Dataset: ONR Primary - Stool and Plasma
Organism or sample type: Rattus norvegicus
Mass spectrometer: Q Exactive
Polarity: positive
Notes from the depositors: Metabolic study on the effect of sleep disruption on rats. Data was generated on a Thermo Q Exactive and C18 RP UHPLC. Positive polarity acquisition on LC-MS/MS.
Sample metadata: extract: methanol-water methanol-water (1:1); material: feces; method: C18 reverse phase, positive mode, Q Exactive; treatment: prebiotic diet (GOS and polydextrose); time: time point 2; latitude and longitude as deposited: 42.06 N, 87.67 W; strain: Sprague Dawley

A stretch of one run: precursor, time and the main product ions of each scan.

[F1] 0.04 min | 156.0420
mass_to_charge <- c(55.9351, 72.1012, 72.9378, 73.9383, 74.0970, 74.9380, 89.0955, 90.9483, 108.9584, 113.9639, 114.9650, 115.9643, 130.0632, 131.9743, 132.9753, 156.0419)
y <- c(18, 15, 372, 17, 179, 20, 18, 144, 37, 433, 19, 42, 87, 292, 28, 1000)

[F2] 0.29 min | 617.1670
mass_to_charge <- c(85.0289, 98.9758, 158.9965, 161.0116, 173.0122, 185.0123, 189.0076, 191.0225, 194.9962, 201.0067, 203.0228, 219.0175, 221.0343, 231.0188, 233.0332, 239.0428, 249.0281, 291.0392, 293.0538, 309.0487, 311.0645, 365.0775, 383.0876, 454.1007, 455.1071, 527.1294, 589.3713, 617.1655)
y <- c(121, 160, 171, 117, 155, 265, 93, 116, 188, 181, 204, 159, 101, 106, 108, 124, 146, 217, 625, 236, 1000, 103, 147, 91, 121, 107, 91, 993)

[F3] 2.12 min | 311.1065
mass_to_charge <- c(55.0549, 69.0736, 71.0883, 84.0814, 86.0554, 86.0969, 102.9883, 136.9854, 211.0536, 264.1698, 265.0937, 311.1060)
y <- c(48, 35, 31, 44, 40, 77, 42, 39, 333, 79, 47, 1000)

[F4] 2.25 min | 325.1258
mass_to_charge <- c(70.0659, 74.0600, 84.0813, 85.0288, 86.0969, 116.0707, 325.1253)
y <- c(91, 73, 118, 102, 88, 79, 1000)

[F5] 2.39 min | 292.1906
mass_to_charge <- c(58.0562, 84.0814, 86.0968, 101.9419, 107.0490, 128.0531, 190.9424, 229.1578, 280.3477, 292.1893)
y <- c(57, 98, 81, 66, 94, 141, 82, 145, 96, 1000)

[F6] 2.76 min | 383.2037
mass_to_charge <- c(52.9373, 56.9754, 86.0968, 110.0718, 120.0432, 121.0399, 139.0503, 278.0708, 278.7471, 307.7655, 323.1571, 347.1570, 365.1676, 383.2074)
y <- c(53, 66, 116, 99, 59, 61, 143, 61, 69, 62, 63, 94, 89, 1000)

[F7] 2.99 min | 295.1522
mass_to_charge <- c(50.9631, 71.0498, 85.0655, 93.0703, 105.0702, 113.0603, 137.0460, 139.0507, 156.8690, 195.1164, 213.1271, 249.1634, 251.1774, 277.1426, 278.1761, 295.1495)
y <- c(36, 58, 54, 60, 42, 41, 135, 52, 45, 59, 62, 88, 53, 63, 55, 1000)

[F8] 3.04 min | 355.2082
mass_to_charge <- c(70.0660, 84.0816, 135.0801, 162.8169, 291.2583, 305.2521, 337.1609, 337.2009, 355.2097)
y <- c(53, 80, 60, 61, 72, 55, 65, 70, 1000)

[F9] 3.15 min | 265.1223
mass_to_charge <- c(55.0550, 56.9656, 83.0497, 93.0705, 101.0601, 105.0703, 107.0495, 107.0859, 108.0527, 121.0651, 133.0649, 145.0647, 157.0641, 165.1390, 171.0802, 201.1271, 207.1172, 208.1246, 210.0676, 219.0809, 223.0751, 232.1236, 236.0829, 237.0910, 247.1483, 247.1700, 250.0993, 265.1248)
y <- c(113, 48, 46, 47, 93, 45, 1000, 43, 43, 308, 402, 69, 47, 156, 174, 40, 60, 89, 85, 37, 69, 41, 57, 94, 82, 51, 51, 607)

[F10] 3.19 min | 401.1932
mass_to_charge <- c(72.0816, 86.0970, 105.1316, 143.0807, 170.9848, 298.7467, 401.1938)
y <- c(101, 130, 55, 63, 56, 61, 1000)

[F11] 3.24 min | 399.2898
mass_to_charge <- c(61.9145, 70.0658, 81.0704, 129.0912, 148.1119, 157.1005, 191.9435, 317.2337, 318.2390, 374.8256, 381.1877, 381.2783)
y <- c(290, 437, 366, 498, 583, 403, 403, 655, 813, 407, 915, 1000)

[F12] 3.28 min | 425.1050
mass_to_charge <- c(70.0657, 72.0815, 73.8830, 121.8760, 158.0138, 200.0601, 236.0590, 253.2008, 254.0696, 255.0736, 272.0802, 333.3840, 343.1330, 361.1432, 362.1495, 379.1541, 407.2066, 407.2564)
y <- c(53, 39, 43, 44, 38, 85, 145, 41, 1000, 46, 145, 42, 183, 871, 75, 439, 47, 77)

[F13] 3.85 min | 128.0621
mass_to_charge <- c(55.0551, 71.0501, 81.0704, 82.0657, 83.0498, 85.0650, 100.0247, 128.0622)
y <- c(76, 44, 87, 105, 54, 57, 36, 1000)

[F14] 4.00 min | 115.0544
mass_to_charge <- c(55.9352, 56.9655, 69.0705, 70.0658, 71.0296, 72.9378, 73.9383, 74.9383, 87.0447, 90.9482, 91.9486, 92.9485, 108.9586, 115.0544)
y <- c(139, 68, 54, 104, 31, 1000, 80, 125, 36, 438, 48, 66, 135, 515)

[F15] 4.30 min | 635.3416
mass_to_charge <- c(140.0676, 148.0733, 202.0837, 204.0628, 206.0783, 207.0830, 219.2723, 251.0423, 327.1672, 331.1624, 332.1660, 348.2198, 362.1750, 397.8388, 498.8326)
y <- c(124, 200, 448, 162, 187, 40, 40, 40, 150, 1000, 85, 37, 46, 42, 42)

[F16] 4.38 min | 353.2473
mass_to_charge <- c(81.0705, 93.0704, 95.0861, 105.0701, 107.0858, 109.1014, 119.0858, 121.1014, 131.0858, 133.1009, 143.0857, 145.1013, 147.1167, 157.1011, 159.1168, 171.1167, 173.1323, 183.1168, 185.1322, 197.1330, 211.1478, 213.1628, 225.1632, 227.1433, 239.1793, 311.2003, 317.2281, 335.2373)
y <- c(553, 224, 379, 297, 347, 285, 230, 277, 260, 238, 341, 381, 247, 1000, 702, 385, 263, 342, 331, 429, 595, 288, 373, 238, 274, 245, 298, 828)

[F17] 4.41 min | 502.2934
mass_to_charge <- c(70.0657, 75.8768, 95.0864, 107.0859, 112.0871, 133.1006, 140.0681, 159.1166, 346.8346, 502.2951)
y <- c(48, 19, 22, 22, 20, 40, 43, 27, 26, 1000)

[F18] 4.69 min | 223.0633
mass_to_charge <- c(56.9656, 67.0549, 67.8906, 69.0706, 79.8892, 81.0706, 93.0704, 95.0497, 95.0858, 107.0858, 109.1018, 123.1638, 163.1486, 181.1013, 187.1480, 188.0612, 195.1011, 214.1101, 223.0632)
y <- c(113, 115, 80, 101, 81, 127, 128, 157, 207, 176, 130, 91, 165, 187, 128, 102, 112, 203, 1000)

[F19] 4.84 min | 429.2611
mass_to_charge <- c(69.0705, 81.0705, 93.0703, 95.0859, 105.0700, 107.0858, 109.1014, 119.0858, 133.1020, 135.0803, 135.1170, 145.1011, 157.1018, 159.1163, 161.1326, 165.0926, 171.1176, 173.1331, 305.0598, 393.2768, 411.2880, 429.2577)
y <- c(60, 106, 70, 160, 73, 57, 167, 87, 84, 49, 70, 73, 82, 121, 84, 62, 53, 78, 57, 72, 158, 1000)

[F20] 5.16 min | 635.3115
mass_to_charge <- c(180.1020, 224.0590, 242.0689, 331.1350, 343.1394, 349.1430, 350.1469, 361.1428, 367.1536, 368.1588, 372.1606, 385.1426, 456.2163, 510.2286, 635.3129)
y <- c(58, 246, 103, 152, 69, 1000, 60, 41, 427, 33, 46, 70, 134, 154, 34)

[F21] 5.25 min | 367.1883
mass_to_charge <- c(56.9655, 68.0558, 103.9276, 145.1012, 151.8185, 178.0439, 181.2178, 183.1615, 304.3738, 311.1263, 327.1613, 343.1577, 345.1732, 361.1673, 362.1687, 363.1838, 363.2271, 367.1857)
y <- c(72, 30, 34, 39, 30, 38, 30, 34, 33, 34, 76, 47, 472, 102, 42, 1000, 70, 936)

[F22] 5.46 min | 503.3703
mass_to_charge <- c(60.0226, 86.0969, 92.8785, 132.1011, 135.1164, 149.0950, 187.1127, 435.2477, 488.2249, 503.3765)
y <- c(59, 103, 72, 112, 72, 74, 76, 213, 88, 1000)

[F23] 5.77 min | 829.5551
mass_to_charge <- c(435.2474, 436.2538, 437.2632, 438.2696)
y <- c(74, 124, 1000, 102)

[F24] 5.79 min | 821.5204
mass_to_charge <- c(205.9488, 429.2300, 430.2318, 447.2411, 448.2434, 465.2498, 652.9851, 806.4501)
y <- c(55, 355, 67, 1000, 149, 107, 55, 57)

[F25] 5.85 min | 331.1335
mass_to_charge <- c(93.0704, 98.9836, 107.0857, 115.1406, 119.0864, 121.1015, 125.1213, 193.8719, 203.1060, 267.1730, 285.1825, 313.1801, 331.1331)
y <- c(52, 42, 46, 44, 48, 52, 41, 51, 133, 85, 78, 130, 1000)

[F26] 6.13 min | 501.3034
mass_to_charge <- c(52.0553, 55.8972, 117.1460, 123.8367, 428.8513, 483.3424)
y <- c(543, 600, 676, 656, 764, 1000)

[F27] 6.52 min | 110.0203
mass_to_charge <- c(55.0551, 67.0549, 67.9356, 68.9433, 69.0705, 72.9377, 81.0705, 87.0045, 88.0046, 90.9481, 96.0097, 97.0101, 105.0036)
y <- c(32, 189, 50, 41, 42, 57, 47, 1000, 114, 44, 203, 67, 38)

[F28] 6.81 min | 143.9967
mass_to_charge <- c(56.9655, 62.9297, 70.0132, 79.0184, 84.9602, 88.0236, 97.1018, 102.9706, 103.9560, 116.0021, 116.9721, 120.9649, 120.9809, 121.9662, 122.0192, 128.0625, 134.0122)
y <- c(163, 89, 64, 1000, 638, 835, 39, 120, 57, 33, 45, 71, 82, 745, 120, 33, 49)

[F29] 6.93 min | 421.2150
mass_to_charge <- c(339.1640, 339.2217, 357.2312, 375.1837, 393.1946, 394.1982, 411.2052, 416.2103)
y <- c(34, 59, 44, 173, 1000, 50, 59, 120)

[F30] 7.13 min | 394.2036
mass_to_charge <- c(60.0438, 102.0685, 118.0411, 135.1222, 229.8434, 304.7500, 345.2266, 351.1605, 353.1762, 369.1731, 371.1882, 372.1911, 394.1996)
y <- c(39, 50, 44, 56, 64, 64, 55, 153, 324, 79, 1000, 73, 59)

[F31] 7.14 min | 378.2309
mass_to_charge <- c(76.0758, 122.0145, 296.0661, 337.2045, 355.2153, 356.2179, 373.2262, 378.2317)
y <- c(41, 42, 37, 342, 1000, 81, 165, 76)

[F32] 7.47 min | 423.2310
mass_to_charge <- c(109.1015, 248.9452, 377.1989, 391.1795, 395.2101, 400.2144, 418.2280)
y <- c(62, 44, 157, 57, 1000, 48, 164)

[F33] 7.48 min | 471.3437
mass_to_charge <- c(60.9934, 77.9736, 128.1670, 203.2304, 273.0114, 471.3449)
y <- c(61, 54, 62, 60, 70, 1000)

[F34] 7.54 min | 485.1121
mass_to_charge <- c(78.0804, 84.0731, 101.9264, 196.7687, 303.9471, 366.7854, 376.0489, 485.1131)
y <- c(55, 51, 47, 57, 61, 71, 68, 1000)

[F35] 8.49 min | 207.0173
mass_to_charge <- c(80.9483, 83.0607, 115.9643, 116.9720, 131.9744, 133.9745, 148.0870, 156.9904, 165.1130, 165.9911, 166.0971, 184.0016)
y <- c(45, 30, 1000, 63, 35, 500, 68, 70, 151, 45, 44, 190)

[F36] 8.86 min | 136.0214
mass_to_charge <- c(74.9340, 91.0546, 95.0608, 107.0861, 109.0765, 136.0215)
y <- c(36, 51, 77, 75, 93, 1000)

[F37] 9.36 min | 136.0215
mass_to_charge <- c(109.0766, 136.0215)
y <- c(39, 1000)

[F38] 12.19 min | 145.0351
mass_to_charge <- c(84.9602, 97.0080, 102.9706, 121.9663, 122.0194, 145.0352)
y <- c(170, 80, 43, 130, 1000, 53)
